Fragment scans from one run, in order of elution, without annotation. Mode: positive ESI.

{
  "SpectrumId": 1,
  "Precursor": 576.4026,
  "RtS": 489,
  "mz_array": [135.115,149.056,153.090,175.929,200.949,263.967,265.969,276.173,288.908,321.162,328.155,346.200,374.794,375.276,380.876,424.255,440.265,447.303,490.330,491.330,493.382,494.399,529.392,532.377,553.692,573.348,573.413,576.402],
  "intensity_array": [9,8,7,8,9,10,8,8,9,7,8,8,8,7,8,8,8,9,36,8,8,7,7,7,9,12,7,100]
}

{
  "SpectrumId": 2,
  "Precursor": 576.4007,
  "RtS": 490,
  "mz_array": [143.095,216.922,221.113,226.952,240.117,269.137,292.243,328.256,336.215,344.222,353.313,363.156,367.219,378.254,389.166,440.315,447.258,458.281,471.217,477.238,490.331,491.336,498.345,567.983,573.832,574.366,574.420,576.400],
  "intensity_array": [4,3,4,3,4,3,4,3,4,4,3,3,3,4,4,3,3,4,5,4,23,5,3,4,3,4,4,100]
}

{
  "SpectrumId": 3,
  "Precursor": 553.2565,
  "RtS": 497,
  "mz_array": [117.077,151.109,161.067,186.114,215.091,247.088,259.088,276.160,278.895,288.912,348.932,356.163,398.901,404.722,418.884,425.211,454.035,461.269,510.769,524.421,525.726,536.348,550.337,550.378,551.199,551.244,551.352,553.256],
  "intensity_array": [6,5,7,6,6,7,7,5,5,6,5,5,5,8,5,6,7,5,7,5,6,7,10,6,6,6,18,100]
}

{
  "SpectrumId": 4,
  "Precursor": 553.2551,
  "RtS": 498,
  "mz_array": [226.950,265.966,267.054,274.941,285.118,288.908,307.183,320.161,328.184,343.152,359.181,361.145,362.171,418.873,447.721,449.238,450.251,458.802,466.297,475.257,493.793,507.168,523.369,533.287,550.638,551.098,551.352,553.255],
  "intensity_array": [3,3,3,3,3,3,4,4,3,4,4,4,3,4,4,4,4,4,3,3,4,3,5,4,4,3,22,100]
}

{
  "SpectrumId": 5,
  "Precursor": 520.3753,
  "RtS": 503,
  "mz_array": [149.131,166.089,188.101,198.056,243.124,270.318,281.053,294.937,314.834,320.863,347.293,381.843,406.337,425.116,448.320,449.316,462.882,470.690,473.112,475.253,477.403,495.793,502.436,506.357,517.340,517.710,518.325,520.375],
  "intensity_array": [4,4,3,3,3,3,3,2,3,2,3,4,3,2,15,4,3,3,3,4,3,4,3,3,3,3,4,100]
}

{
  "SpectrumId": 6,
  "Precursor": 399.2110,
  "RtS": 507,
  "mz_array": [113.871,141.976,156.137,229.086,239.132,241.146,243.078,257.144,257.910,258.851,261.741,267.302,283.026,283.257,299.223,299.247,307.228,339.288,345.276,353.932,355.247,357.141,397.221,399.211],
  "intensity_array": [1,2,2,2,1,2,1,2,1,2,2,1,2,2,1,2,2,3,1,1,2,1,2,100]
}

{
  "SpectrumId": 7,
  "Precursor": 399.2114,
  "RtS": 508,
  "mz_array": [53.911,102.133,140.918,150.088,152.065,154.121,156.138,187.142,197.976,212.945,233.901,258.153,265.966,267.003,280.130,293.180,334.958,354.306,355.251,362.194,364.351,380.346,395.197,397.224,397.257,397.289,397.364,399.212],
  "intensity_array": [1,1,1,1,1,1,1,1,1,1,1,1,1,1,1,1,1,1,1,1,1,1,1,1,1,2,1,100]
}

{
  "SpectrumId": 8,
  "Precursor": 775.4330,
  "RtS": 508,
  "mz_array": [178.121,226.952,243.942,252.878,291.237,301.143,391.125,398.182,399.210,400.217,401.211,402.216,416.218,427.225,436.240,449.737,455.304,501.180,582.826,667.866,691.867,705.620,707.747,760.659,771.479,772.487,773.493],
  "intensity_array": [4,4,5,5,4,4,4,5,100,17,10,8,5,5,4,5,4,5,4,5,4,4,6,5,5,8,5]
}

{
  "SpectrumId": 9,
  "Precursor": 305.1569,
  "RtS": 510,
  "mz_array": [109.103,111.118,182.921,189.088,202.085,216.187,244.853,256.776,259.158,275.165,303.107,305.157],
  "intensity_array": [7,6,7,6,6,6,5,5,7,6,21,100]
}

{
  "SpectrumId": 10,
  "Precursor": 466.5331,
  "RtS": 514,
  "mz_array": [141.973,160.087,173.078,176.065,182.999,200.095,200.949,226.949,239.146,262.184,264.232,271.086,294.093,327.927,333.843,337.161,342.178,351.855,355.272,443.259,463.270,463.301,463.777,464.268,464.308,464.535,464.784,466.533],
  "intensity_array": [7,5,5,6,6,5,6,5,7,6,5,5,6,5,5,7,6,5,5,7,12,16,11,8,17,6,5,100]
}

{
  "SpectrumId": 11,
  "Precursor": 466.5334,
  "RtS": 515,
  "mz_array": [121.045,140.149,152.118,198.954,231.151,242.282,246.859,247.006,262.920,264.922,270.912,297.125,330.919,353.863,365.120,375.854,424.886,432.191,434.254,445.239,463.168,463.266,463.300,464.249,464.264,464.298,464.403,466.534],
  "intensity_array": [6,6,7,6,8,7,8,6,5,5,6,8,8,6,6,6,5,6,6,5,6,14,10,6,6,10,5,100]
}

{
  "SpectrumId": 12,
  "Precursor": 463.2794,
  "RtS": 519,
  "mz_array": [156.079,216.107,226.975,270.323,320.869,341.023,362.295,378.222,393.204,403.820,425.329,429.118,440.226,447.258,460.789,461.212,463.280],
  "intensity_array": [68,44,49,46,54,47,46,60,38,49,51,53,49,38,46,57,100]
}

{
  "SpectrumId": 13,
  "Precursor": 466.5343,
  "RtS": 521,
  "mz_array": [128.140,171.068,214.249,215.264,217.097,240.889,241.919,272.993,277.852,315.724,327.924,375.206,389.323,400.074,413.849,414.809,436.905,444.219,450.513,458.055,461.196,463.283,463.777,464.260,464.312,464.395,464.777,466.534],
  "intensity_array": [4,4,7,4,4,4,4,4,4,4,4,4,4,4,3,3,4,4,4,4,3,10,17,5,25,4,5,100]
}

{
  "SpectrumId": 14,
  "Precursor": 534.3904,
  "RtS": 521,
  "mz_array": [119.086,156.945,192.135,211.200,226.946,284.295,284.322,295.187,324.699,355.092,355.156,360.952,378.877,430.906,432.978,448.321,449.321,450.323,474.251,475.244,502.887,513.318,515.254,531.279,531.374,532.408,534.391],
  "intensity_array": [5,5,5,6,6,5,5,5,5,8,5,5,7,6,6,24,14,9,6,5,6,7,7,5,4,5,100]
}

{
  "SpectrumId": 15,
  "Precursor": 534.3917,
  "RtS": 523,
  "mz_array": [119.082,200.957,206.074,218.240,226.953,236.155,246.859,262.130,356.063,362.940,377.147,396.812,401.297,428.908,448.319,449.321,450.325,488.160,490.300,490.414,496.400,501.339,511.448,518.571,531.275,531.332,532.359,534.392],
  "intensity_array": [1,1,1,1,2,1,1,1,1,1,1,1,1,1,15,7,1,1,1,1,1,1,1,1,2,1,2,100]
}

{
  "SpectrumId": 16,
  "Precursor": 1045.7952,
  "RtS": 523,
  "mz_array": [77.890,179.110,226.948,240.102,241.130,308.170,317.148,327.935,358.917,362.929,374.674,408.092,449.314,499.158,499.905,534.389,534.974,535.399,537.408,566.897,617.212,729.814,770.854,816.017,881.480,936.293,997.054,997.380],
  "intensity_array": [7,9,11,6,6,8,9,6,7,7,7,7,8,6,6,100,6,59,6,6,6,7,6,6,7,7,6,7]
}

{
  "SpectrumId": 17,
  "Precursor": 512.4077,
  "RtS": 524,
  "mz_array": [117.071,131.090,173.073,183.136,185.130,226.952,306.883,308.167,329.928,331.162,339.680,378.889,381.314,402.882,412.191,426.337,427.344,463.807,475.244,475.318,491.429,494.399,495.403,496.408,496.420,509.315,509.589,512.405],
  "intensity_array": [19,5,5,5,5,8,5,5,5,6,6,6,5,5,6,14,10,5,6,5,5,100,47,7,11,5,9,34]
}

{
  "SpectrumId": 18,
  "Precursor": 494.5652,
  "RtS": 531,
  "mz_array": [133.089,157.000,177.089,226.952,242.244,261.110,276.107,288.921,307.280,317.166,362.927,409.928,423.878,430.923,463.280,471.767,479.349,491.184,491.242,491.291,492.290,492.546,494.567],
  "intensity_array": [9,7,9,23,8,9,12,46,7,8,15,11,8,9,9,11,8,9,7,9,16,7,100]
}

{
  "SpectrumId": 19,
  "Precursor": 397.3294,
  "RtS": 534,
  "mz_array": [107.102,154.077,207.881,215.202,231.088,237.139,285.892,286.876,296.293,326.140,357.144,362.691,378.373,393.652,395.274,395.317,397.330],
  "intensity_array": [7,5,8,6,5,6,7,6,6,6,6,7,6,6,8,6,100]
}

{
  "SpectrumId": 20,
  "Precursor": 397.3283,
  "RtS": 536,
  "mz_array": [129.049,149.132,157.048,194.036,196.123,249.315,258.899,276.130,303.885,316.104,318.227,342.141,347.933,353.868,358.157,360.273,362.210,372.210,379.328,384.161,395.224,395.281,397.329],
  "intensity_array": [5,6,4,5,5,6,5,5,4,4,6,4,6,4,4,5,7,5,5,5,6,3,100]
}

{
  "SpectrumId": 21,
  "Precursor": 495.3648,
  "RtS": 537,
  "mz_array": [127.038,158.972,220.933,226.951,242.883,261.129,267.162,288.930,290.141,339.288,361.312,373.208,400.266,403.242,416.259,424.916,430.898,439.246,443.734,463.793,491.452,492.339,492.548,493.103,493.217,493.360,493.536,495.366],
  "intensity_array": [3,3,3,8,3,4,3,3,4,3,3,3,3,4,3,3,3,3,4,4,4,3,3,3,3,3,5,100]
}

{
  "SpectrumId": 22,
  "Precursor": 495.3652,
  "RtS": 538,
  "mz_array": [101.058,169.103,185.049,188.096,188.164,215.155,220.939,226.949,270.310,281.257,305.052,331.727,334.375,376.159,387.120,387.229,404.218,430.919,447.911,465.339,492.317,492.418,492.541,492.851,493.386,493.669,493.774,495.366],
  "intensity_array": [1,1,1,1,1,1,1,3,1,1,1,1,1,1,1,1,1,2,1,1,1,1,3,1,1,1,1,100]
}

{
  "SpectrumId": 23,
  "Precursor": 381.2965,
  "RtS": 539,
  "mz_array": [109.098,125.134,127.108,150.030,153.011,177.119,185.891,239.242,242.932,283.102,294.941,315.142,378.328,379.327,381.298],
  "intensity_array": [5,10,8,7,9,9,7,6,8,5,6,8,6,7,100]
}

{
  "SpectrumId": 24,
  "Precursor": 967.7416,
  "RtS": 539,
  "mz_array": [150.093,158.957,158.979,185.040,226.953,255.986,326.215,341.057,365.935,388.856,424.883,430.914,495.365,496.233,496.370,497.375,513.580,544.992,607.383,701.354,745.404,789.649,866.958],
  "intensity_array": [4,5,5,6,9,4,4,4,5,5,5,4,100,4,26,11,5,5,5,4,5,5,5]
}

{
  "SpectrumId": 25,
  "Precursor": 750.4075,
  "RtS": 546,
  "mz_array": [133.121,220.935,226.949,292.914,333.237,355.189,369.201,381.326,429.242,441.301,459.253,529.790,567.385,625.592,657.322,663.459,681.716,683.911,693.347,693.432,695.345,709.379,710.385,711.374,712.383,731.428,748.259,748.515],
  "intensity_array": [9,8,9,7,7,7,9,7,9,11,7,7,10,8,7,8,12,7,11,7,8,100,63,67,29,7,7,11]
}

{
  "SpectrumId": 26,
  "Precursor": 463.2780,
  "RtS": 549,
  "mz_array": [82.082,97.074,171.068,197.170,242.279,257.102,269.088,269.297,284.960,327.939,376.294,393.209,407.156,415.102,461.302,463.273],
  "intensity_array": [50,70,41,47,56,58,48,49,42,45,52,44,42,50,69,100]
}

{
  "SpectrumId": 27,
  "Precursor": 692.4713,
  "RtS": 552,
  "mz_array": [118.971,158.961,190.168,220.941,226.948,262.107,320.146,328.234,354.241,406.946,422.886,424.037,424.882,430.897,434.134,555.820,560.856,606.808,621.397,623.294,627.350,650.369,672.491,675.633,689.499,689.789,690.784,692.467],
  "intensity_array": [7,6,6,7,8,5,5,5,7,5,6,5,5,6,6,5,5,5,6,6,5,6,6,5,7,6,10,100]
}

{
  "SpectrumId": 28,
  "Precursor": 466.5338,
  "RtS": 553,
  "mz_array": [95.084,226.952,242.283,259.075,264.964,265.971,266.963,271.319,283.171,286.848,292.975,293.135,347.160,357.139,371.737,381.279,385.228,386.241,386.986,403.022,404.657,419.199,449.268,463.284,463.776,464.283,464.335,466.534],
  "intensity_array": [4,5,5,4,6,4,4,4,5,5,4,4,4,4,6,4,3,3,4,4,5,4,5,10,12,6,4,100]
}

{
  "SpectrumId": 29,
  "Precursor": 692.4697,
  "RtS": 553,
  "mz_array": [129.985,165.161,200.160,201.169,218.914,220.930,226.947,227.960,232.973,242.194,265.966,269.803,311.298,329.845,331.169,338.141,424.891,579.845,627.331,678.513,688.605,692.471],
  "intensity_array": [7,6,6,9,5,5,11,5,5,7,5,6,6,6,8,5,6,6,5,6,6,100]
}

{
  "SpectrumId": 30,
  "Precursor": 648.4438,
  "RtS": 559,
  "mz_array": [158.964,161.127,226.946,252.881,258.959,260.897,275.109,288.922,300.887,362.926,373.962,385.226,394.168,426.200,430.270,430.901,447.904,475.296,522.317,532.703,560.772,580.795,621.412,628.473,645.259,645.486,646.442,648.440],
  "intensity_array": [5,5,12,6,7,6,5,8,6,6,6,5,6,5,5,5,6,5,5,5,6,5,6,6,6,6,5,100]
}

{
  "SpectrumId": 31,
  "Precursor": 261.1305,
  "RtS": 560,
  "mz_array": [173.894,185.105,198.149,214.854,218.087,241.897,259.082,259.116,259.155,259.275,261.132],
  "intensity_array": [7,6,8,5,6,7,10,13,10,5,100]
}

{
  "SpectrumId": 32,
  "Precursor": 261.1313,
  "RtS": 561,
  "mz_array": [135.001,180.942,185.137,220.897,259.078,259.133,259.145,259.278,261.129],
  "intensity_array": [6,6,8,6,10,5,6,10,100]
}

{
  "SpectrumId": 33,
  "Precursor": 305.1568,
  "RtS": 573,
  "mz_array": [89.883,90.982,162.908,173.144,175.148,207.204,216.898,238.913,260.130,274.832,299.804,303.101,303.143,303.193,303.267,305.157],
  "intensity_array": [6,5,5,7,6,5,4,4,6,8,6,10,5,4,6,100]
}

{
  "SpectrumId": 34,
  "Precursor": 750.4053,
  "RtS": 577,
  "mz_array": [693.344,706.042,709.380,710.382,711.380,712.385,713.382,746.861],
  "intensity_array": [5,4,100,36,37,25,7,5]
}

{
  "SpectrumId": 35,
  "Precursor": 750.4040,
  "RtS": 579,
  "mz_array": [444.069,696.348,708.334,709.379,709.454,710.386,711.378,712.380,746.840,747.838,747.877,750.408],
  "intensity_array": [4,5,4,100,4,48,57,25,6,4,6,5]
}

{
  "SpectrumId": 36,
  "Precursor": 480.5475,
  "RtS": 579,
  "mz_array": [107.010,199.097,207.139,230.749,256.292,256.962,298.919,322.162,341.230,342.257,393.052,396.226,411.218,417.941,423.436,429.259,454.718,465.318,475.310,478.182,478.282,480.548],
  "intensity_array": [7,6,6,7,7,7,6,8,6,6,5,6,7,6,5,7,7,8,7,6,5,100]
}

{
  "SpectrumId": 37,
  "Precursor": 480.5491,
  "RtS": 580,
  "mz_array": [137.131,217.106,228.264,229.107,257.306,267.149,273.033,275.153,311.295,329.155,344.263,373.212,377.217,389.323,400.257,414.032,435.313,441.291,447.077,450.750,477.318,478.369,478.425,478.769,480.548],
  "intensity_array": [5,4,4,3,3,3,4,3,4,3,5,4,4,3,4,3,3,4,3,4,3,3,4,4,100]
}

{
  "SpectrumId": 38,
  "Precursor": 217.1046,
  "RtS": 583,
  "mz_array": [157.889,159.067,178.105,215.049,215.119,217.105],
  "intensity_array": [5,7,8,6,12,100]
}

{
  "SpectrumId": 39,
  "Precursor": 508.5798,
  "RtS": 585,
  "mz_array": [156.081,166.091,188.989,197.183,213.075,221.136,226.955,239.100,254.145,256.265,256.298,270.305,284.289,373.200,373.711,437.227,438.249,441.309,449.807,462.308,497.319,499.393,505.300,506.571,508.580],
  "intensity_array": [9,7,6,7,8,8,6,7,7,6,6,7,7,7,6,8,12,6,6,9,6,6,7,8,100]
}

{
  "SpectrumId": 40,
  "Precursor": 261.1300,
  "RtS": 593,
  "mz_array": [147.959,173.109,245.891,258.277,259.080,259.116,259.281,261.131],
  "intensity_array": [4,8,4,3,3,5,3,100]
}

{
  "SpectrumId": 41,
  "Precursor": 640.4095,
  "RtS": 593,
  "mz_array": [158.968,186.888,226.947,249.094,278.240,284.265,298.877,300.994,301.170,312.299,378.269,407.079,430.914,439.896,492.876,507.135,535.342,569.319,571.316,618.413,637.168,638.676,640.409],
  "intensity_array": [27,24,40,22,21,21,30,22,25,27,24,33,32,25,35,15,26,22,65,25,28,30,100]
}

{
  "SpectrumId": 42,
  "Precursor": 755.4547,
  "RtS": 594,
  "mz_array": [147.998,158.971,226.957,236.905,243.941,271.771,310.848,325.198,362.940,363.918,388.849,415.271,480.577,481.333,507.202,568.361,581.341,630.409,685.420,697.362,710.378,711.381,712.382,712.486,713.375,722.947,753.799,755.454],
  "intensity_array": [10,13,9,9,9,9,9,8,10,8,9,8,10,11,8,10,12,10,9,10,51,100,31,8,19,8,8,22]
}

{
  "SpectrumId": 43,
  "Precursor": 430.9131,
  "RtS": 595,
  "mz_array": [100.132,103.056,133.082,158.970,166.093,184.864,198.973,226.951,227.950,229.957,268.859,275.158,293.209,294.954,297.094,349.195,350.270,362.936,363.923,365.135,374.265,393.362,411.338,415.251,428.306,429.240,429.313,429.378],
  "intensity_array": [7,7,8,16,9,9,6,100,6,6,7,7,7,8,9,8,7,6,6,6,6,6,6,25,6,7,28,6]
}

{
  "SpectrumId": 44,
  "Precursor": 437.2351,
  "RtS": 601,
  "mz_array": [146.935,149.022,154.974,165.013,165.095,184.888,185.888,206.966,241.204,267.155,274.149,301.962,360.331,361.323,367.260,415.491,434.752,435.209,437.235],
  "intensity_array": [8,10,12,8,13,7,9,8,9,8,10,7,9,8,7,7,7,7,100]
}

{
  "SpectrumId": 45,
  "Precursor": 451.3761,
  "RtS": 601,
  "mz_array": [226.952,313.004,315.148,315.198,334.178,393.196,405.294,413.264,413.347,414.269,416.270,449.190,449.290,451.374],
  "intensity_array": [6,6,6,8,7,6,6,13,5,12,8,5,6,100]
}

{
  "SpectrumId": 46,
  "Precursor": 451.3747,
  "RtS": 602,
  "mz_array": [161.016,247.974,253.160,283.169,315.173,317.240,381.290,385.206,413.269,414.271,418.425,419.239,419.460,436.730,437.712,438.524,448.269,448.306,449.056,449.149,449.211,449.294,451.375],
  "intensity_array": [3,4,3,4,3,3,3,4,14,6,3,3,4,3,4,4,5,5,3,4,2,4,100]
}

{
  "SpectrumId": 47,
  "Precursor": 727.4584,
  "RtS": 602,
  "mz_array": [184.886,226.950,255.158,257.095,260.878,306.837,322.874,348.151,375.194,388.867,392.301,393.290,395.323,430.914,431.910,442.878,451.374,452.373,456.872,474.914,524.825,592.803,593.829,658.378,686.421,725.326,725.706,727.462],
  "intensity_array": [10,21,8,12,8,8,10,10,8,12,9,10,9,16,8,9,10,9,9,9,11,18,8,8,9,8,8,100]
}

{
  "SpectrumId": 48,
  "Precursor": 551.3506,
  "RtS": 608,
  "mz_array": [74.012,129.985,173.003,200.107,227.958,245.059,257.074,298.352,303.139,308.332,325.238,336.256,345.168,349.155,453.264,456.788,481.274,482.256,493.554,503.245,520.832,548.465,548.860,549.345,551.354],
  "intensity_array": [7,9,8,9,9,8,9,7,7,8,7,10,10,15,7,7,17,8,7,5,11,7,11,8,100]
}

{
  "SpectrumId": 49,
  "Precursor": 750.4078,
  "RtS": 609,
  "mz_array": [139.072,158.964,170.988,179.063,181.889,226.948,265.953,270.985,273.217,354.962,362.926,477.856,545.007,682.393,684.457,693.370,693.459,694.367,709.381,710.383,710.471,710.571,711.379,711.510,712.378,712.456,746.854,747.860],
  "intensity_array": [7,7,6,5,6,13,5,11,7,5,5,7,7,7,6,7,7,5,100,52,7,7,46,5,22,6,8,11]
}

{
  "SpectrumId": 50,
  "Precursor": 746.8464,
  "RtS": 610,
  "mz_array": [158.964,226.949,252.897,266.973,270.985,272.139,288.932,322.888,330.927,404.842,413.372,480.557,494.346,509.852,522.454,614.699,637.326,677.949,680.761,693.344,707.169,709.382,710.389,711.389,728.531,743.585,743.819,746.853],
  "intensity_array": [8,10,7,7,8,9,6,9,7,8,8,6,7,8,8,7,7,8,8,6,7,100,35,23,7,8,8,23]
}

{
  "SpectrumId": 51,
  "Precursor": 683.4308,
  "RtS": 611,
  "mz_array": [158.958,189.162,197.986,203.144,226.950,246.112,259.289,278.921,294.944,326.887,353.362,362.917,411.310,430.922,447.913,456.846,475.934,497.376,544.754,561.134,613.328,674.149,679.413,680.536,681.351,681.407,683.432],
  "intensity_array": [9,8,12,11,6,10,8,10,11,8,8,8,10,13,9,8,9,8,8,10,21,8,6,9,8,8,100]
}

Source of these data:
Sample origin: Cyanobacteria
Instrument: maXis
Preparation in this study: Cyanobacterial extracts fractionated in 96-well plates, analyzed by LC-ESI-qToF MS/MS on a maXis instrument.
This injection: method: LC-ESI-qToF MS/MS, maXis
Study: Cyanobacteria
